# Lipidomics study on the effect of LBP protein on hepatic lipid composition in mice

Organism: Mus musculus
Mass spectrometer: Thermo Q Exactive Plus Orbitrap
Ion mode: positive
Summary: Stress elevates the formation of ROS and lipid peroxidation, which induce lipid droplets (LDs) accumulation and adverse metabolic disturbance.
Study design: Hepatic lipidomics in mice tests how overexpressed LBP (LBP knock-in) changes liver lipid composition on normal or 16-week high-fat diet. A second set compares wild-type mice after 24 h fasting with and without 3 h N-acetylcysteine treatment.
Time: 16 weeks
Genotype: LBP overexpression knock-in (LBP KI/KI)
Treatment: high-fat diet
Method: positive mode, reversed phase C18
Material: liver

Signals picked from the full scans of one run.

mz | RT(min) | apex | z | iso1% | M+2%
347.086 | 0.95 | 2.6e5 | - | - | -
350.929 | 0.95 | 2.5e5 | - | - | -
294.155 | 0.95 | 2.4e5 | - | - | -
295.001 | 0.95 | 2.1e5 | - | - | -
408.150 | 0.97 | 2.3e6 | - | - | -
218.140 | 0.97 | 2.3e6 | 1 | 10 | -
248.150 | 0.97 | 1.8e6 | - | - | -
210.111 | 0.97 | 1.4e6 | - | - | -
348.931 | 0.97 | 1.3e6 | - | - | -
262.166 | 0.97 | 1.3e6 | - | - | -
332.957 | 0.97 | 1.2e6 | - | - | -
498.290 | 0.97 | 1.2e6 | 1 | 25 | -
304.177 | 0.97 | 1.2e6 | - | - | -
516.301 | 0.97 | 1.1e6 | - | - | -
266.076 | 0.97 | 1.1e6 | - | - | -
480.280 | 0.97 | 1.0e6 | 1 | 35 | -
249.157 | 0.97 | 9.2e5 | - | - | -
226.085 | 0.97 | 9.1e5 | - | - | -
302.161 | 0.97 | 8.4e5 | - | - | -
278.066 | 0.97 | 8.2e5 | - | - | -
282.120 | 0.97 | 7.8e5 | - | - | -
255.098 | 0.97 | 7.2e5 | - | - | -
364.906 | 0.97 | 6.8e5 | - | - | -
279.192 | 0.97 | 6.3e5 | - | - | -
229.155 | 0.97 | 6.2e5 | - | - | -
462.269 | 0.97 | 6.0e5 | - | - | -
511.903 | 0.97 | 5.8e5 | - | - | -
246.171 | 0.97 | 5.7e5 | - | - | -
290.161 | 0.97 | 4.9e5 | - | - | -
204.124 | 0.97 | 4.8e5 | - | - | -
205.102 | 0.97 | 4.7e5 | - | - | -
219.171 | 0.97 | 4.5e5 | - | - | -
641.317 | 0.97 | 4.4e5 | - | - | -
406.890 | 0.97 | 4.3e5 | - | - | -
397.211 | 0.97 | 4.3e5 | - | - | -
476.308 | 0.97 | 4.1e5 | - | - | -
240.054 | 0.97 | 4.0e5 | - | - | -
520.335 | 0.97 | 3.9e5 | - | - | -
388.255 | 0.97 | 3.9e5 | - | - | -
316.176 | 0.97 | 3.5e5 | - | - | -
231.122 | 0.97 | 3.4e5 | - | - | -
390.916 | 0.97 | 3.2e5 | - | - | -
381.237 | 0.97 | 3.2e5 | - | - | -
287.040 | 0.97 | 3.2e5 | - | - | -
239.150 | 0.97 | 2.9e5 | - | - | -
260.150 | 0.97 | 2.3e5 | - | - | -
585.290 | 0.97 | 2.3e5 | - | - | -
366.903 | 0.97 | 2.2e5 | - | - | -
246.182 | 0.97 | 2.2e5 | - | - | -
259.893 | 0.97 | 1.9e5 | - | - | -
334.954 | 0.97 | 1.9e5 | - | - | -
249.038 | 0.97 | 1.9e5 | - | - | -
365.158 | 0.97 | 1.8e5 | - | - | -
243.920 | 0.97 | 1.3e5 | - | - | -
203.151 | 0.99 | 1.7e6 | 1 | 16 | 19
220.119 | 0.99 | 9.3e5 | - | - | -
538.283 | 0.99 | 7.9e5 | - | - | -
203.053 | 0.99 | 6.2e5 | - | - | -
267.181 | 0.99 | 6.2e5 | - | - | -
296.195 | 0.99 | 4.4e5 | - | - | -
266.043 | 0.99 | 4.3e5 | - | - | -
219.027 | 0.99 | 3.8e5 | - | - | -
203.933 | 0.99 | 3.7e5 | - | - | -
340.260 | 0.99 | 3.4e5 | - | - | -
301.547 | 0.99 | 3.3e5 | - | - | -
253.166 | 0.99 | 3.1e5 | - | - | -
203.140 | 0.99 | 3.0e5 | - | - | -
290.065 | 0.99 | 2.9e5 | - | - | -
336.071 | 0.99 | 2.7e5 | - | - | -
209.139 | 0.99 | 2.6e5 | - | - | -
314.218 | 0.99 | 2.5e5 | - | - | -
424.862 | 0.99 | 2.2e5 | - | - | -
279.204 | 0.99 | 2.1e5 | - | - | -
201.935 | 1.01 | 2.2e6 | - | - | -
459.038 | 1.01 | 1.1e6 | - | - | -
443.064 | 1.01 | 8.9e5 | - | - | -
281.197 | 1.01 | 8.2e5 | - | - | -
312.169 | 1.01 | 7.6e5 | - | - | -
554.257 | 1.01 | 7.3e5 | - | - | -
464.285 | 1.01 | 6.8e5 | - | - | -
305.137 | 1.01 | 6.4e5 | - | - | -
303.179 | 1.01 | 5.4e5 | - | - | -
381.216 | 1.01 | 5.4e5 | - | - | -
221.019 | 1.01 | 4.9e5 | - | - | -
363.206 | 1.01 | 4.8e5 | - | - | -
382.084 | 1.01 | 4.2e5 | - | - | -
422.864 | 1.01 | 3.6e5 | - | - | -
329.027 | 1.01 | 3.5e5 | - | - | -
289.163 | 1.01 | 3.4e5 | - | - | -
247.095 | 1.01 | 3.4e5 | - | - | -
608.408 | 1.01 | 3.3e5 | - | - | -
552.343 | 1.01 | 3.1e5 | - | - | -
291.122 | 1.01 | 3.0e5 | - | - | -
320.076 | 1.01 | 3.0e5 | - | - | -
223.155 | 1.01 | 2.9e5 | - | - | -
270.122 | 1.01 | 2.8e5 | - | - | -
323.090 | 1.01 | 2.8e5 | - | - | -
298.223 | 1.01 | 2.7e5 | - | - | -
228.953 | 1.01 | 2.5e5 | - | - | -
361.221 | 1.01 | 2.5e5 | - | - | -
277.106 | 1.01 | 2.5e5 | - | - | -
254.174 | 1.01 | 2.5e5 | - | - | -
230.176 | 1.01 | 2.0e5 | - | - | -
592.187 | 1.01 | 1.9e5 | - | - | -
298.117 | 1.01 | 1.7e5 | - | - | -
209.093 | 1.01 | 1.4e5 | - | - | -
212.958 | 1.04 | 2.3e6 | - | - | -
319.153 | 1.04 | 8.3e5 | - | - | -
270.148 | 1.04 | 8.2e5 | - | - | -
295.213 | 1.04 | 8.1e5 | - | - | -
210.090 | 1.04 | 5.9e5 | - | - | -
500.306 | 1.04 | 5.8e5 | - | - | -
218.212 | 1.04 | 5.6e5 | - | - | -
377.195 | 1.04 | 5.4e5 | - | - | -
356.265 | 1.04 | 5.1e5 | - | - | -
363.179 | 1.04 | 4.7e5 | - | - | -
200.069 | 1.04 | 4.4e5 | - | - | -
345.001 | 1.04 | 4.4e5 | - | - | -
317.194 | 1.04 | 4.2e5 | - | - | -
236.993 | 1.04 | 3.9e5 | - | - | -
226.025 | 1.04 | 3.5e5 | - | - | -
312.239 | 1.04 | 3.4e5 | - | - | -
482.296 | 1.04 | 3.4e5 | - | - | -
517.334 | 1.04 | 3.1e5 | - | - | -
237.171 | 1.04 | 3.0e5 | - | - | -
339.239 | 1.04 | 3.0e5 | - | - | -
261.111 | 1.04 | 3.0e5 | - | - | -
538.262 | 1.04 | 3.0e5 | - | - | -
409.185 | 1.04 | 3.0e5 | - | - | -
325.250 | 1.04 | 2.9e5 | - | - | -
435.237 | 1.04 | 2.8e5 | - | - | -
331.211 | 1.04 | 2.8e5 | - | - | -
349.164 | 1.04 | 2.7e5 | - | - | -
262.239 | 1.04 | 2.5e5 | - | - | -
541.264 | 1.04 | 2.4e5 | - | - | -
441.274 | 1.04 | 2.4e5 | - | - | -
317.094 | 1.04 | 2.1e5 | - | - | -
497.238 | 1.04 | 2.1e5 | - | - | -
453.211 | 1.04 | 2.1e5 | - | - | -
207.015 | 1.04 | 2.0e5 | - | - | -
414.308 | 1.04 | 1.7e5 | - | - | -
348.081 | 1.04 | 1.7e5 | - | - | -
400.292 | 1.04 | 1.6e5 | - | - | -
253.948 | 1.04 | 1.6e5 | - | - | -
592.213 | 1.04 | 1.5e5 | - | - | -
421.305 | 1.04 | 1.4e5 | - | - | -
409.248 | 1.04 | 1.2e5 | - | - | -
333.168 | 1.06 | 7.0e5 | - | - | -
364.055 | 1.06 | 5.5e5 | - | - | -
241.999 | 1.06 | 4.2e5 | - | - | -
347.185 | 1.06 | 4.1e5 | - | - | -
309.228 | 1.06 | 4.0e5 | - | - | -
370.282 | 1.06 | 4.0e5 | - | - | -
266.174 | 1.06 | 3.3e5 | - | - | -
337.910 | 1.06 | 3.0e5 | - | - | -
251.186 | 1.06 | 2.9e5 | - | - | -
257.994 | 1.06 | 2.4e5 | - | - | -
208.015 | 1.06 | 2.0e5 | - | - | -
384.216 | 1.06 | 2.0e5 | - | - | -
353.255 | 1.06 | 1.9e5 | - | - | -
238.121 | 1.06 | 1.9e5 | - | - | -
269.922 | 1.06 | 1.7e5 | - | - | -
408.081 | 1.06 | 1.7e5 | - | - | -
449.253 | 1.06 | 1.3e5 | - | - | -
424.056 | 1.06 | 1.3e5 | - | - | -
437.846 | 1.06 | 1.0e5 | - | - | -
226.181 | 1.08 | 7.4e5 | - | - | -
282.148 | 1.08 | 6.8e5 | - | - | -
437.279 | 1.08 | 6.6e5 | - | - | -
368.233 | 1.08 | 6.4e5 | - | - | -
391.211 | 1.08 | 3.8e5 | - | - | -
326.185 | 1.08 | 3.8e5 | - | - | -
244.192 | 1.08 | 3.5e5 | - | - | -
326.255 | 1.08 | 3.4e5 | - | - | -
542.218 | 1.08 | 2.9e5 | - | - | -
384.297 | 1.08 | 2.7e5 | - | - | -
381.313 | 1.08 | 2.5e5 | - | - | -
405.227 | 1.08 | 2.3e5 | - | - | -
285.896 | 1.08 | 2.1e5 | - | - | -
421.872 | 1.08 | 1.5e5 | - | - | -
227.213 | 1.08 | 1.4e5 | - | - | -
216.197 | 1.08 | 1.3e5 | - | - | -
428.323 | 1.08 | 1.2e5 | - | - | -
252.137 | 1.08 | 1.2e5 | - | - | -
200.165 | 1.08 | 1.1e5 | - | - | -
210.186 | 1.08 | 1.1e5 | - | - | -
271.192 | 1.08 | 1.0e5 | - | - | -
260.173 | 1.08 | 9.7e4 | - | - | -
502.245 | 1.08 | 8.2e4 | - | - | -
350.183 | 1.08 | 8.0e4 | - | - | -
326.234 | 1.08 | 7.8e4 | - | - | -
409.164 | 1.10 | 3.7e5 | 1 | 30 | -
241.107 | 1.10 | 3.0e5 | - | - | -
368.221 | 1.10 | 2.8e5 | - | - | -
353.884 | 1.10 | 2.4e5 | - | - | -
366.206 | 1.10 | 2.2e5 | - | - | -
258.901 | 1.10 | 2.2e5 | - | - | -
264.846 | 1.10 | 1.8e5 | - | - | -
242.927 | 1.10 | 1.6e5 | - | - | -
442.339 | 1.10 | 1.3e5 | - | - | -
